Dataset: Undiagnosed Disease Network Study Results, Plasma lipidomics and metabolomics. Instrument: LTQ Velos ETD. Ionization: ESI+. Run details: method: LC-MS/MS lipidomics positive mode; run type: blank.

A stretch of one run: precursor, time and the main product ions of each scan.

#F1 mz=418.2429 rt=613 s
# MID [4 to 15%]
123.083,275.157,305.142,331.296,361.218,373.249,375.315,383.322,384.264,400.471
# HIGH [15 to 50%]
359.247,363.170,402.299
# TOP [over 50%]
401.333

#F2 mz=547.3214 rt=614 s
# MID [4 to 15%]
309.334,459.433,485.424,501.343,503.485,511.363,512.354,538.762
# HIGH [15 to 50%]
417.336,487.282,489.338,528.667,530.338
# TOP [over 50%]
529.447

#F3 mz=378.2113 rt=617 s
# HIGH [15 to 50%]
97.083,101.131,111.093,113.034,115.071,123.164,141.124,157.135,247.975,342.919,359.346
# TOP [over 50%]
99.074,360.302,361.284

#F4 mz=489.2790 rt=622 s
# MID [4 to 15%]
283.223,317.155,359.307,377.156,401.200,431.252,443.370,445.250,453.119,454.320
# HIGH [15 to 50%]
429.247,472.251
# TOP [over 50%]
471.284,480.890

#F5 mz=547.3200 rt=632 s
# MID [4 to 15%]
459.448,470.379,471.320,485.422,503.504,511.460,538.656
# HIGH [15 to 50%]
417.258,487.337,489.311,512.381,528.527,530.322
# TOP [over 50%]
529.426

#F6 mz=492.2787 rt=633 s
# MID [4 to 15%]
113.088,137.082,431.322,434.339
# HIGH [15 to 50%]
123.165,157.088,362.308,432.307,456.128,457.314,473.455,483.902
# TOP [over 50%]
474.450,475.274

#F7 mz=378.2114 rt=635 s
# MID [4 to 15%]
171.192
# HIGH [15 to 50%]
97.103,99.049,113.089,115.089,123.136,141.177,155.161,157.081,248.191,318.265,343.197
# TOP [over 50%]
360.313,361.249

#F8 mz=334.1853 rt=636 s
# MID [4 to 15%]
111.123,113.073,243.116
# HIGH [15 to 50%]
97.078,99.101,115.107,149.127,167.182,169.155,171.135,274.282,299.229
# TOP [over 50%]
316.221,317.191

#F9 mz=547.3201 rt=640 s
# MID [4 to 15%]
459.270,471.265,485.404,486.738,503.259,512.372,515.437
# HIGH [15 to 50%]
417.252,487.381,489.399,511.475,528.666
# TOP [over 50%]
529.428,530.412

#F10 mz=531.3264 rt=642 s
# MID [4 to 15%]
495.396
# HIGH [15 to 50%]
269.140,325.183,341.209,343.121,443.272,457.214,471.261,473.307,485.485,512.765
# TOP [over 50%]
401.170,513.424,514.273

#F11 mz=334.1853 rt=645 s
# MID [4 to 15%]
141.170
# HIGH [15 to 50%]
97.121,99.091,113.103,114.994,125.081,149.107,169.040,171.128,203.141,215.209,274.314
# TOP [over 50%]
316.279,317.173

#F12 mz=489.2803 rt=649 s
# MID [4 to 15%]
283.198,359.183,377.146,429.416,443.394,445.318,453.437,454.348
# HIGH [15 to 50%]
401.337,431.401,470.516
# TOP [over 50%]
471.397,472.298,480.831

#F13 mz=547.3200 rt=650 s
# MID [4 to 15%]
457.418,459.381,473.349,485.565,489.367,501.536,503.379,511.560,512.429
# HIGH [15 to 50%]
417.299,487.202,528.655
# TOP [over 50%]
529.452,530.487

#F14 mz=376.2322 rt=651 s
# MID [4 to 15%]
97.130,109.136,110.994,113.092,123.137,141.161,169.163,299.261,316.262
# HIGH [15 to 50%]
99.057,341.137,358.348
# TOP [over 50%]
157.039,359.173

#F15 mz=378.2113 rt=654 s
# HIGH [15 to 50%]
97.099,99.120,109.150,111.113,113.115,123.154,141.124,157.150,195.182,231.287,248.214,343.336
# TOP [over 50%]
360.286,361.268

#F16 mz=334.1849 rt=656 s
# HIGH [15 to 50%]
99.092,101.134,109.149,113.116,115.143,149.056,167.073,169.159,171.200,203.954,215.130,299.173
# TOP [over 50%]
316.233,317.260

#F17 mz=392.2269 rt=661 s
# HIGH [15 to 50%]
99.107,111.099,113.111,150.043,157.099,167.042,262.165,278.980,280.179,357.163,373.342
# TOP [over 50%]
149.025,374.282,375.153

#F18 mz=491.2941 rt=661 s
# MID [4 to 15%]
111.133,113.104,123.120,157.002,403.407,404.308,415.293,434.441
# HIGH [15 to 50%]
362.300,432.338,457.245,473.460
# TOP [over 50%]
474.441,475.244

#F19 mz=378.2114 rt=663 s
# HIGH [15 to 50%]
95.130,111.142,113.140,123.089,141.035,231.121,248.227,318.279,336.290,343.297
# TOP [over 50%]
99.064,115.124,157.166,361.241

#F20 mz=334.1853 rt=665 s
# MID [4 to 15%]
99.130,149.184,155.163,157.007,167.097,274.236
# HIGH [15 to 50%]
113.143,115.135,169.157,171.169,215.116,299.233
# TOP [over 50%]
316.276,317.187

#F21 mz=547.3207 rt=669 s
# MID [4 to 15%]
132.983,427.396,459.332,471.301,503.434,511.443,512.333,538.595
# HIGH [15 to 50%]
417.300,487.285,489.305,528.646
# TOP [over 50%]
529.456,530.308

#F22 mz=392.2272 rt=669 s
# MID [4 to 15%]
99.094,332.194
# HIGH [15 to 50%]
113.081,150.041,157.139,167.068,262.151,279.228,356.305,357.287
# TOP [over 50%]
149.027,280.193,374.286,375.252

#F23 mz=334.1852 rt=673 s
# MID [4 to 15%]
167.156,169.132,204.180,215.155
# HIGH [15 to 50%]
99.111,109.126,113.069,115.077,141.065,149.060,171.200,299.267
# TOP [over 50%]
316.111,317.138

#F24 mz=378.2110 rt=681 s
# HIGH [15 to 50%]
99.038,101.117,109.089,113.098,123.089,141.142,154.995,248.204,318.320,359.339
# TOP [over 50%]
115.064,157.008,360.266,361.222

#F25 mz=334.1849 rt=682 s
# MID [4 to 15%]
109.138
# HIGH [15 to 50%]
97.036,99.126,101.092,111.122,113.128,115.152,149.127,157.084,169.187,171.031,299.086
# TOP [over 50%]
316.182,317.173

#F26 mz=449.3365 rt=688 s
# MID [4 to 15%]
123.066,319.250,335.136,349.274,391.246,403.367,405.201,407.279,413.349
# HIGH [15 to 50%]
361.253,389.290,432.227
# TOP [over 50%]
431.350,449.330

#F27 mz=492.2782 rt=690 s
# MID [4 to 15%]
113.105,123.117,157.167,404.370,439.330,456.467,483.254,484.051
# HIGH [15 to 50%]
362.308,432.336,457.336,473.514,475.281
# TOP [over 50%]
474.465

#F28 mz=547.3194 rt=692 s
# MID [4 to 15%]
415.228,459.326,473.508,487.376,503.313,511.393,512.374,536.237,538.379
# HIGH [15 to 50%]
417.289,489.420,528.745,530.447
# TOP [over 50%]
529.522

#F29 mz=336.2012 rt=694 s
# MID [4 to 15%]
97.116,101.112,115.112,222.229,278.264,285.139,290.172,292.316
# HIGH [15 to 50%]
99.138,248.025,276.201,301.185,319.261
# TOP [over 50%]
318.198

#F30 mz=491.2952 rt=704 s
# MID [4 to 15%]
113.079,157.193,433.373,456.324,483.450
# HIGH [15 to 50%]
123.144,362.320,432.381,434.384,457.320,484.113
# TOP [over 50%]
473.462,474.451,475.384

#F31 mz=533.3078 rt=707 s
# MID [4 to 15%]
445.470,459.276,487.420,489.243,521.957,525.419
# HIGH [15 to 50%]
403.333,473.251,475.331,497.225,498.307
# TOP [over 50%]
515.448,516.329,524.778

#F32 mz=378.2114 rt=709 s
# HIGH [15 to 50%]
97.070,101.077,113.067,115.084,123.164,157.074,248.203,318.259,343.252,359.315
# TOP [over 50%]
99.031,360.340,361.259,378.214

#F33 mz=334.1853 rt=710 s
# MID [4 to 15%]
141.154
# HIGH [15 to 50%]
101.095,109.135,111.045,113.045,115.128,123.166,157.145,167.155,171.148,215.221,299.312
# TOP [over 50%]
316.264,317.260

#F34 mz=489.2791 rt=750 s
# MID [4 to 15%]
335.236,433.340,443.290,445.424,453.244
# HIGH [15 to 50%]
317.257,359.200,377.118,401.216,429.249,431.232,472.325
# TOP [over 50%]
471.393,480.887

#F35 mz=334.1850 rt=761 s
# MID [4 to 15%]
111.115,149.126
# HIGH [15 to 50%]
97.132,99.051,101.051,115.037,123.113,157.066,167.143,169.099,171.145,299.213
# TOP [over 50%]
316.248,317.178

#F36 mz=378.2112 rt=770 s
# MID [4 to 15%]
359.387
# HIGH [15 to 50%]
97.114,99.004,101.098,113.013,115.058,123.055,141.092,157.075,248.157,318.177,343.123
# TOP [over 50%]
360.310,361.265

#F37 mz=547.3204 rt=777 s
# MID [4 to 15%]
443.314,459.379,473.312,486.685,487.353,503.444,511.494,512.377,528.425,539.007
# HIGH [15 to 50%]
417.335,489.325,530.382
# TOP [over 50%]
529.460

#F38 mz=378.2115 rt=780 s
# MID [4 to 15%]
109.111,320.226
# HIGH [15 to 50%]
101.095,111.085,113.128,115.090,123.105,141.091,157.141,248.250,318.159
# TOP [over 50%]
99.029,360.076,361.196

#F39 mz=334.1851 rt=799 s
# MID [4 to 15%]
131.112,167.198,187.151,204.220,299.319
# HIGH [15 to 50%]
97.119,115.127,149.151,157.150,169.083,171.152,215.138
# TOP [over 50%]
316.245,317.249

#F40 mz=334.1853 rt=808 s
# HIGH [15 to 50%]
97.073,99.109,101.117,113.067,115.121,123.100,157.040,167.143,169.121,171.145,274.253,299.216
# TOP [over 50%]
316.228,317.148

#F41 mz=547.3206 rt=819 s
# MID [4 to 15%]
473.396,485.494,489.383,501.470,503.421,511.326,512.378,538.704
# HIGH [15 to 50%]
417.353,459.298,487.346,528.634
# TOP [over 50%]
529.517,530.418

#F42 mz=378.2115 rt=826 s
# HIGH [15 to 50%]
97.120,99.014,101.094,111.146,113.125,115.000,141.052,155.195,157.105,248.026,343.218,359.257
# TOP [over 50%]
360.291,361.243

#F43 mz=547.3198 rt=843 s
# MID [4 to 15%]
243.287,305.094,329.239,473.384,503.311,511.539,512.345
# HIGH [15 to 50%]
417.334,459.298,487.424,489.229,528.476
# TOP [over 50%]
529.481,530.469

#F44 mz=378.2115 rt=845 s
# HIGH [15 to 50%]
97.124,99.046,101.109,111.108,113.062,115.003,141.159,157.116,248.157,318.241,343.322,359.379
# TOP [over 50%]
360.368,361.288

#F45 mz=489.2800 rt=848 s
# MID [4 to 15%]
335.164,359.152,401.193,445.424,453.483
# HIGH [15 to 50%]
317.114,327.306,328.319,377.166,429.206,431.229,472.301
# TOP [over 50%]
471.357,480.885

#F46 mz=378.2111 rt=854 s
# HIGH [15 to 50%]
95.131,97.129,99.088,101.043,111.130,113.111,123.167,141.147,157.135,248.131,318.150
# TOP [over 50%]
115.056,360.383,361.316

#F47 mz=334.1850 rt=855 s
# MID [4 to 15%]
123.096,157.171,167.187,215.167,274.319,298.147,299.292
# HIGH [15 to 50%]
97.116,111.113,115.156,169.133,171.157
# TOP [over 50%]
316.249,317.283

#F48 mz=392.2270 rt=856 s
# MID [4 to 15%]
99.114,168.026,261.323,332.201,356.716,357.401
# HIGH [15 to 50%]
149.982,167.077,262.221,279.232,374.390,375.320
# TOP [over 50%]
149.001,280.251

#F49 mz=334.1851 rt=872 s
# MID [4 to 15%]
171.048,271.101
# HIGH [15 to 50%]
101.087,109.126,113.149,115.092,123.126,157.044,169.086,215.157,298.351,299.240
# TOP [over 50%]
316.233,317.253

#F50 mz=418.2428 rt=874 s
# MID [4 to 15%]
261.172,289.236,331.305,373.343,383.362,400.440
# HIGH [15 to 50%]
149.071,293.262,359.201,363.223,402.210
# TOP [over 50%]
127.151,275.114,401.334

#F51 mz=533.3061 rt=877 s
# MID [4 to 15%]
343.306,419.393,457.388,471.412,487.437,497.733,498.416
# HIGH [15 to 50%]
403.266,445.318,473.281,475.376,516.454
# TOP [over 50%]
515.503,525.023

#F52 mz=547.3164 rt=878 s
# MID [4 to 15%]
303.155,345.193,415.333,489.438,501.542,503.415,511.776,512.454,528.385
# HIGH [15 to 50%]
417.202,459.375,487.301
# TOP [over 50%]
529.441,530.402

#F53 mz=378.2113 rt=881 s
# MID [4 to 15%]
318.178
# HIGH [15 to 50%]
97.072,99.069,101.043,111.061,113.124,115.055,123.022,141.103,157.054,248.129,343.117
# TOP [over 50%]
360.272,361.193

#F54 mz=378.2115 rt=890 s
# HIGH [15 to 50%]
101.055,113.087,115.073,123.100,141.084,157.103,248.140,290.288,320.284,343.274,359.381
# TOP [over 50%]
99.083,360.255,361.229

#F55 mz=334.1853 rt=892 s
# HIGH [15 to 50%]
97.063,101.021,109.110,111.046,113.032,115.030,125.083,149.168,157.158,169.138,171.086,274.063
# TOP [over 50%]
316.252,317.198

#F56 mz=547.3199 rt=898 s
# MID [4 to 15%]
303.220,305.284,459.356,473.392,501.435,503.453,511.370,512.392
# HIGH [15 to 50%]
417.274,487.288,489.282,528.834
# TOP [over 50%]
529.481,530.383

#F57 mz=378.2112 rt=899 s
# HIGH [15 to 50%]
97.116,113.134,139.146,141.139,248.213,318.229,343.177,359.423
# TOP [over 50%]
99.028,115.056,123.163,157.156,360.300,361.292

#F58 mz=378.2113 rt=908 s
# HIGH [15 to 50%]
97.123,101.082,111.139,113.072,115.118,123.083,142.132,157.059,248.215,318.214,359.436
# TOP [over 50%]
99.100,360.297,361.227

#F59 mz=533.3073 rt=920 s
# MID [4 to 15%]
375.101,433.400,445.383,489.368,498.339,514.609,525.490
# HIGH [15 to 50%]
403.327,473.351,475.354,497.509,516.299
# TOP [over 50%]
515.400,524.856

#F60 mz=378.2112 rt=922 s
# MID [4 to 15%]
142.146,195.149,342.213
# HIGH [15 to 50%]
97.096,99.052,101.128,115.064,123.113,141.073,157.190,248.261,318.102
# TOP [over 50%]
360.317,361.306
